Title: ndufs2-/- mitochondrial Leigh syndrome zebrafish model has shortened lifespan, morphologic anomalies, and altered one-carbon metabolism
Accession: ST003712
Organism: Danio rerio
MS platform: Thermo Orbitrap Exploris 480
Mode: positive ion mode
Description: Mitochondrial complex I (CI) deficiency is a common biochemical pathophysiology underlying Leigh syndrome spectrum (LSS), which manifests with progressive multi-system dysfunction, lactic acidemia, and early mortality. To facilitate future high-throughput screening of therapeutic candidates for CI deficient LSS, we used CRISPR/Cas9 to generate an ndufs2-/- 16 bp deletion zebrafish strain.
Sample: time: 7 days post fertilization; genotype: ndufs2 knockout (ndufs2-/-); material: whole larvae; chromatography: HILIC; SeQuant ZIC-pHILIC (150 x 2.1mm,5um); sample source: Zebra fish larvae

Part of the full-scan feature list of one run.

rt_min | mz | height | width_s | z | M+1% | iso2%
8.14 | 529.114 | 3.4e5 | 9 | - | - | -
8.14 | 399.130 | 3.1e5 | 9 | - | - | -
8.14 | 421.112 | 3.1e5 | 9 | - | - | -
8.14 | 338.102 | 1.7e5 | 10 | - | - | -
8.14 | 151.097 | 1.5e5 | 43 | - | - | -
8.16 | 162.076 | 1.5e6 | 4 | - | - | -
8.16 | 185.071 | 9.8e5 | 13 | - | - | -
8.16 | 214.059 | 7.2e5 | 9 | - | - | -
8.16 | 170.043 | 5.3e5 | 6 | - | - | -
8.16 | 340.029 | 4.7e5 | 17 | - | - | -
8.16 | 300.007 | 4.5e5 | 11 | - | - | -
8.16 | 171.077 | 4.3e5 | 10 | - | - | -
8.16 | 1077.001 | 4.0e5 | 6 | - | - | -
8.16 | 199.072 | 3.5e5 | 10 | - | - | -
8.16 | 535.122 | 3.5e5 | 10 | - | - | -
8.16 | 353.109 | 3.4e5 | 9 | - | - | -
8.16 | 186.017 | 3.1e5 | 7 | - | - | -
8.16 | 250.052 | 2.9e5 | 14 | - | - | -
8.16 | 331.071 | 2.5e5 | 13 | - | - | -
8.16 | 987.669 | 2.4e5 | 10 | - | - | -
8.16 | 280.140 | 2.0e5 | 11 | - | - | -
8.16 | 1077.183 | 2.0e5 | 14 | - | - | -
8.16 | 131.047 | 2.0e5 | 11 | - | - | -
8.16 | 196.074 | 1.9e5 | 16 | - | - | -
8.16 | 113.071 | 1.7e5 | 10 | - | - | -
8.16 | 871.182 | 1.7e5 | 7 | - | - | -
8.16 | 806.571 | 1.2e5 | 30 | - | - | -
8.19 | 184.077 | 1.7e6 | 11 | - | - | -
8.19 | 249.109 | 1.0e6 | 10 | - | - | -
8.19 | 131.034 | 8.6e5 | 10 | - | - | -
8.19 | 375.091 | 6.3e5 | 6 | - | - | -
8.19 | 85.029 | 4.7e5 | 10 | - | - | -
8.19 | 1077.456 | 4.2e5 | 9 | - | - | -
8.19 | 199.091 | 3.9e5 | 63 | - | - | -
8.19 | 1076.909 | 3.8e5 | 7 | - | - | -
8.19 | 125.000 | 3.7e5 | 14 | - | - | -
8.19 | 339.109 | 3.2e5 | 11 | - | - | -
8.19 | 248.161 | 2.1e5 | 11 | - | - | -
8.19 | 551.096 | 2.0e5 | 10 | - | - | -
8.19 | 182.082 | 1.9e5 | 14 | - | - | -
8.19 | 233.150 | 1.8e5 | 10 | - | - | -
8.19 | 353.053 | 1.7e5 | 10 | - | - | -
8.19 | 353.097 | 1.7e5 | 7 | - | - | -
8.19 | 228.233 | 1.4e5 | 37 | - | - | -
8.19 | 686.201 | 1.2e5 | 11 | - | - | -
8.21 | 184.071 | 1.6e6 | 10 | - | - | -
8.21 | 192.025 | 5.7e5 | 10 | - | - | -
8.21 | 156.042 | 4.9e5 | 16 | - | - | -
8.21 | 1184.800 | 4.7e5 | 7 | - | - | -
8.21 | 284.033 | 4.5e5 | 13 | - | - | -
8.21 | 242.127 | 3.8e5 | 16 | - | - | -
8.21 | 345.107 | 3.7e5 | 10 | - | - | -
8.21 | 405.096 | 3.6e5 | 17 | - | - | -
8.21 | 365.106 | 3.1e5 | 9 | - | - | -
8.21 | 291.069 | 2.9e5 | 7 | - | - | -
8.21 | 474.136 | 2.6e5 | 7 | - | - | -
8.21 | 207.999 | 2.4e5 | 9 | - | - | -
8.21 | 315.144 | 2.4e5 | 9 | - | - | -
8.21 | 194.033 | 1.6e5 | 11 | - | - | -
8.21 | 168.077 | 1.2e5 | 11 | - | - | -
8.23 | 427.107 | 1.2e6 | 11 | - | - | -
8.23 | 389.122 | 1.2e6 | 13 | 1 | 14 | -
8.23 | 405.199 | 5.2e5 | 11 | - | - | -
8.23 | 428.180 | 4.2e5 | 11 | - | - | -
8.23 | 227.103 | 2.6e5 | 13 | - | - | -
8.23 | 449.089 | 2.2e5 | 11 | - | - | -
8.23 | 496.118 | 2.1e5 | 6 | - | - | -
8.23 | 272.125 | 1.6e5 | 16 | - | - | -
8.26 | 144.066 | 1.8e6 | 10 | - | - | -
8.26 | 186.078 | 1.4e6 | 10 | 1 | 8 | -
8.26 | 374.097 | 6.1e5 | 9 | - | - | -
8.26 | 224.059 | 5.4e5 | 10 | - | - | -
8.26 | 395.162 | 5.2e5 | 13 | - | - | -
8.26 | 148.072 | 5.2e5 | 9 | - | - | -
8.26 | 206.049 | 5.2e5 | 13 | - | - | -
8.26 | 358.123 | 4.9e5 | 9 | - | - | -
8.26 | 98.060 | 3.3e5 | 10 | - | - | -
8.26 | 498.234 | 3.2e5 | 7 | - | - | -
8.26 | 274.069 | 3.1e5 | 9 | - | - | -
8.26 | 264.048 | 2.4e5 | 23 | - | - | -
8.26 | 149.024 | 2.1e5 | 24 | - | - | -
8.26 | 335.065 | 2.0e5 | 13 | - | - | -
8.26 | 368.137 | 1.9e5 | 7 | - | - | -
8.26 | 352.197 | 1.7e5 | 10 | - | - | -
8.26 | 366.025 | 1.5e5 | 10 | - | - | -
8.28 | 159.077 | 9.9e5 | 7 | - | - | -
8.28 | 336.141 | 9.3e5 | 10 | 1 | 16 | -
8.28 | 404.093 | 5.5e5 | 13 | - | - | -
8.28 | 319.151 | 4.0e5 | 13 | - | - | -
8.28 | 136.062 | 3.4e5 | 16 | - | - | -
8.28 | 1184.699 | 2.8e5 | 13 | - | - | -
8.28 | 306.130 | 2.6e5 | 18 | - | - | -
8.28 | 228.135 | 1.9e5 | 7 | - | - | -
8.28 | 272.172 | 1.6e5 | 17 | - | - | -
8.31 | 88.039 | 1.8e6 | 9 | - | - | -
8.31 | 382.111 | 7.7e5 | 11 | - | - | -
8.31 | 116.034 | 5.4e5 | 9 | - | - | -
8.31 | 263.051 | 4.0e5 | 17 | - | - | -
8.31 | 420.067 | 3.5e5 | 10 | - | - | -
8.31 | 184.080 | 2.6e5 | 13 | - | - | -
